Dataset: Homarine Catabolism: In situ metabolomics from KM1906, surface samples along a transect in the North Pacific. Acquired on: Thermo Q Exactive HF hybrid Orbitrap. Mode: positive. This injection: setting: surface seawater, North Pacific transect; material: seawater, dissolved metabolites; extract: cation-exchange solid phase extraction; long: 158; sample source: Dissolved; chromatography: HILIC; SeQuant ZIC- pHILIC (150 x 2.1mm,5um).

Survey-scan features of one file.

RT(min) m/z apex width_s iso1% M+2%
0.08 214.090 9.6e7 3 - -
0.08 158.027 6.1e6 3 - -
0.10 72.082 4.0e7 3 5 -
0.10 88.076 3.5e7 3 4 -
0.10 116.107 3.3e7 3 - -
0.10 132.102 2.5e7 3 - -
0.10 114.092 2.5e7 3 6 -
0.10 98.097 1.5e7 3 - -
0.10 70.066 9.6e6 3 - -
0.10 159.149 8.8e6 3 - -
0.10 158.165 6.0e6 3 - -
0.10 94.066 2.5e6 3 - -
0.10 86.061 2.2e6 3 - -
0.10 85.077 2.0e6 3 - -
0.10 131.118 2.0e6 13 10 -
0.10 113.080 1.5e6 3 - -
0.10 142.123 1.3e6 3 - -
0.10 144.139 1.1e6 3 - -
0.10 102.128 1.1e6 7 - -
0.10 90.092 1.1e6 3 - -
0.10 80.050 1.0e6 3 - -
0.10 172.097 9.0e5 3 - -
0.10 118.087 7.9e5 323 - -
0.10 86.097 6.8e5 3 - -
0.10 84.082 5.3e5 3 - -
0.10 99.092 4.1e5 3 - -
0.10 126.128 4.1e5 3 - -
0.10 139.018 3.4e5 4 - -
0.10 109.077 3.2e5 3 - -
0.10 172.145 3.1e5 3 - -
0.10 100.051 2.8e5 3 - -
0.10 71.050 2.7e5 3 - -
0.10 124.100 2.6e5 4 - -
0.10 123.041 2.5e5 4 - -
0.10 198.124 2.4e5 4 - -
0.10 113.060 2.2e5 3 - -
0.10 127.087 1.6e5 3 - -
0.10 123.859 1.4e5 6 - -
0.11 89.108 9.9e5 14 - -
0.11 62.983 2.4e5 8 - -
0.11 168.946 1.5e5 5 - -
0.11 227.341 9.3e4 8 - -
0.13 128.954 1.5e6 5 - -
0.13 144.928 2.0e5 6 - -
0.13 234.918 1.8e5 7 - -
0.13 384.404 9.0e4 10 - -
0.14 87.092 2.3e6 7 4 -
0.14 107.967 2.4e5 8 - -
0.14 145.170 9.3e4 4 - -
0.16 74.097 3.8e7 8 5 -
0.16 167.155 9.3e5 6 - -
0.16 324.077 7.6e5 5 6 -
0.16 397.167 4.9e5 4 - -
0.16 369.136 3.2e5 5 - -
0.16 520.356 2.6e5 15 - -
0.16 438.193 1.5e5 4 - -
0.16 75.094 1.3e5 6 - -
0.16 367.095 8.9e4 6 - -
0.19 284.197 4.5e5 85 14 -
0.19 339.265 4.3e5 88 22 -
0.19 257.153 9.8e4 27 - -
0.21 194.085 3.6e5 84 11 -
0.21 125.071 1.7e5 6 - -
0.25 296.046 4.6e6 85 - -
0.25 341.104 9.1e5 85 - -
0.25 269.035 4.1e5 85 - -
0.30 297.050 1.9e5 84 - -
0.30 286.118 1.5e5 76 - -
0.33 259.148 9.6e5 12 10 4
0.33 112.062 2.6e5 14 - -
0.33 232.120 2.4e5 17 - -
0.35 130.159 6.2e5 182 - -
0.35 96.045 9.8e4 14 - -
0.35 127.073 9.0e4 15 - -
0.40 125.071 2.0e5 19 - -
0.54 85.077 2.5e5 6 - -
0.60 125.071 2.0e5 6 - -
0.71 85.077 1.9e5 9 - -
0.73 125.071 1.9e5 6 - -
0.78 125.071 1.9e5 4 - -
0.84 125.071 1.9e5 4 - -
0.86 102.092 1.7e5 65 - -
0.87 85.077 1.7e5 45 - -
1.00 131.118 4.5e5 18 - -
1.02 125.071 2.1e5 11 - -
1.13 98.097 1.8e5 186 - -
1.35 114.111 1.9e5 186 - -
1.52 460.270 4.8e5 11 27 5
1.52 432.239 4.5e5 11 26 4
1.52 415.212 3.1e5 10 26 5
1.56 236.113 6.3e5 8 7 -
1.56 159.065 2.2e5 7 - -
1.56 264.145 1.2e5 6 - -
1.58 309.041 1.1e5 102 - -
1.59 236.165 1.5e5 8 - -
1.63 367.095 1.8e5 12 - -
1.64 259.148 1.9e6 15 13 4
1.64 163.076 1.1e6 10 11 -
1.64 239.128 9.3e5 10 14 -
1.64 101.060 2.2e5 11 - -
1.64 235.154 1.9e5 8 - -
1.64 272.970 1.8e5 84 - -
1.64 252.181 1.4e5 9 - -
1.64 202.144 1.3e5 9 - -
1.64 230.175 1.0e5 12 - -
1.64 294.952 9.9e4 79 - -
1.66 284.186 4.1e5 11 16 -
1.66 238.165 1.2e5 10 - -
1.66 221.139 1.2e5 8 - -
1.66 181.123 1.1e5 12 - -
1.66 266.197 9.8e4 9 - -
1.66 183.078 9.3e4 8 - -
1.67 199.181 1.8e6 10 12 -
1.67 234.077 3.3e5 116 - -
1.67 273.127 2.1e5 8 17 -
1.67 245.096 1.2e5 13 - -
1.67 309.228 1.0e5 9 - -
1.67 252.217 9.2e4 7 - -
1.67 188.128 8.8e4 7 - -
1.69 217.107 6.4e5 8 10 -
1.69 207.159 5.1e5 7 10 -
1.69 224.186 3.0e5 8 10 -
1.69 234.134 2.9e5 8 - -
1.69 173.081 1.7e5 7 - -
1.69 95.050 1.0e5 31 - -
1.69 268.212 9.0e4 8 - -
1.70 169.086 1.2e5 9 - -
1.72 251.186 1.1e6 9 13 -
1.72 105.034 5.2e5 7 10 -
1.72 256.155 3.5e5 9 10 -
1.72 300.217 1.3e5 8 23 -
1.72 262.165 1.3e5 8 - -
1.72 144.139 1.2e5 8 - -
1.72 153.091 1.1e5 10 - -
1.72 296.244 1.0e5 7 - -
1.72 255.160 9.6e4 8 - -
1.72 272.186 8.8e4 9 - -
1.73 163.133 8.6e6 7 9 -
1.73 180.160 2.8e6 7 8 -
1.73 149.060 2.1e6 7 10 -
1.73 211.097 1.0e6 7 9 -
1.73 107.071 7.6e5 7 4 -
1.73 89.060 3.1e5 7 - -
1.73 208.191 2.4e5 7 14 -
1.73 130.087 2.3e5 7 - -
1.73 228.123 2.2e5 7 - -
1.73 191.128 1.5e5 8 - -
1.73 170.027 1.0e5 12 - -
1.75 208.155 1.3e5 7 - -
1.76 204.102 3.7e5 7 13 -
1.76 213.160 3.1e5 9 - -
1.76 230.085 2.7e5 9 - -
1.76 212.074 1.6e5 10 - -
1.76 91.055 1.1e5 34 - -
1.76 223.097 8.8e4 10 - -
1.78 171.149 7.1e6 8 10 -
1.78 198.186 2.5e6 12 12 -
1.78 275.143 4.6e5 8 13 -
1.78 183.102 2.4e5 8 - -
1.78 237.170 1.5e5 7 - -
1.78 155.107 1.2e5 10 - -
1.78 241.228 9.5e4 10 - -
1.79 196.170 7.6e6 10 13 -
1.79 83.061 3.8e6 566 4 -
1.79 87.092 4.6e5 11 - -
1.79 149.118 1.8e5 7 - -
1.79 73.066 1.6e5 14 - -
1.79 246.170 1.5e5 10 - -
1.79 180.102 1.5e5 13 - -
1.79 179.128 1.1e5 6 - -
1.79 218.139 9.8e4 8 - -
1.81 141.139 1.2e5 313 - -
1.81 109.102 1.1e5 18 - -
1.81 146.118 1.1e5 8 - -
1.82 194.154 8.8e5 9 14 -
1.82 225.196 2.8e5 16 15 -
1.82 172.134 1.9e5 28 - -
1.82 196.118 1.8e5 5 - -
1.82 179.064 1.1e5 8 - -
1.84 184.170 3.5e7 10 12 1
1.84 238.202 2.4e5 6 - -
1.84 156.139 2.1e5 13 13 -
1.84 367.332 1.5e5 7 31 -
1.84 135.096 8.7e4 6 - -
1.85 193.144 1.3e6 6 9 -
1.85 210.170 6.5e5 6 11 19
1.85 142.123 3.1e5 8 9 -
1.85 229.228 2.4e5 9 20 -
1.85 388.255 2.3e5 8 14 -
1.85 117.091 1.4e5 7 - -
1.85 223.154 9.5e4 8 - -
1.87 135.102 2.8e5 6 - -
1.87 184.134 1.6e5 12 - -
1.87 198.149 1.0e5 18 - -
1.89 344.229 3.6e5 7 15 -
1.89 165.113 2.3e5 7 - -
1.89 347.243 2.1e5 9 - -
1.89 182.139 1.4e5 5 - -
1.89 134.091 1.3e5 12 - -
1.89 172.076 1.3e5 7 - -
